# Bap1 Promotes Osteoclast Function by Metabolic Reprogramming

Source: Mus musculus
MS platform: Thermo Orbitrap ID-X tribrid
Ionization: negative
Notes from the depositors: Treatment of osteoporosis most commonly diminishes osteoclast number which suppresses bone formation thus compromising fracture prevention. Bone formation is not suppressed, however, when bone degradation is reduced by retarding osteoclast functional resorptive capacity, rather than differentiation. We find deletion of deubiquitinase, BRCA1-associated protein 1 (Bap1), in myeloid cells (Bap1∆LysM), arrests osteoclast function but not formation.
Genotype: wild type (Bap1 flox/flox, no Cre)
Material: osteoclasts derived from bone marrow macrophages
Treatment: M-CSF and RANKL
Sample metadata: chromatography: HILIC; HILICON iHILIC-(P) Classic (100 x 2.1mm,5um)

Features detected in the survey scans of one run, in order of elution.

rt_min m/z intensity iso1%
11.76 138.999 1.6e4 -
11.79 218.921 1.1e4 -
11.79 364.877 5.0e3 -
11.79 188.934 4.7e3 -
11.79 162.964 4.0e3 -
11.79 373.868 3.9e3 -
11.79 479.833 2.7e3 -
11.82 138.999 3.3e4 -
11.82 612.790 2.9e4 8
11.82 258.913 2.6e4 -
11.82 482.873 2.4e4 -
11.82 546.828 2.3e4 -
11.82 546.821 1.4e4 -
11.82 718.765 1.2e4 -
11.82 588.838 8.8e3 -
11.82 522.860 8.7e3 -
11.82 652.792 8.5e3 -
11.82 718.753 8.1e3 -
11.82 314.899 7.9e3 -
11.82 408.882 7.8e3 -
11.82 824.730 7.8e3 -
11.82 278.942 7.7e3 -
11.82 124.002 7.5e3 -
11.82 166.952 7.2e3 -
11.82 588.830 6.1e3 -
11.82 458.907 5.9e3 -
11.82 324.885 5.7e3 -
11.82 652.781 5.7e3 -
11.82 338.930 5.6e3 -
11.82 824.716 5.5e3 -
11.82 144.979 5.3e3 -
11.82 228.925 5.1e3 -
11.82 319.935 4.6e3 -
11.82 498.905 4.5e3 -
11.82 401.368 3.6e3 -
11.82 99.043 3.5e3 -
11.82 426.848 3.4e3 -
11.82 124.983 3.3e3 -
11.82 340.881 2.8e3 -
11.82 74.962 2.7e3 -
